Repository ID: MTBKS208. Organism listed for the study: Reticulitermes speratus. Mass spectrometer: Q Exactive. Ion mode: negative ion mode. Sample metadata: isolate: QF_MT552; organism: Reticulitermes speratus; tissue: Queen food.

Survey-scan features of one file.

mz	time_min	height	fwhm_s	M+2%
338.8746	15.41	4.6e4	11	-
533.7748	15.41	4.5e4	19	-
361.8902	15.41	3.9e4	25	-
237.9300	15.41	3.6e4	15	-
229.9367	15.41	3.3e4	11	-
457.7864	15.41	2.8e4	9	-
299.9607	15.41	2.4e4	173	-
278.8531	15.41	2.0e4	37	-
392.8697	15.41	1.8e4	34	-
337.9168	15.41	1.6e4	83	-
274.9370	15.41	1.4e4	16	-
345.9105	15.41	1.2e4	31	-
336.8590	15.45	7.8e4	9	-
482.8123	15.45	5.8e4	148	-
349.8685	15.45	5.5e4	13	-
335.8621	15.45	4.7e4	9	-
274.8589	15.45	3.7e4	13	-
486.7894	15.45	3.2e4	26	-
455.7877	15.45	2.9e4	15	-
260.9163	15.45	2.3e4	43	-
493.8199	15.45	2.1e4	26	-
336.8798	15.45	1.5e4	61	-
423.8365	15.45	1.5e4	49	-
313.1653	15.45	1.3e4	69	-
459.7826	15.45	1.3e4	17	-
292.8969	15.45	1.2e4	22	-
376.8915	15.49	1.5e4	15	-
352.8370	15.49	1.2e4	33	-
468.8178	15.49	1.2e4	35	-
453.8591	15.53	1.8e4	28	-
239.1287	15.53	1.3e4	78	-
439.8151	15.56	2.1e4	94	-
337.8886	15.56	1.5e4	53	-
317.1607	15.56	1.3e4	31	-
403.1980	15.67	1.7e4	20	-
480.9911	15.67	1.5e4	35	-
276.9071	15.67	1.5e4	150	-
261.8511	15.70	3.5e4	60	-
349.9048	15.70	3.0e4	17	-
371.9014	15.70	2.1e4	31	-
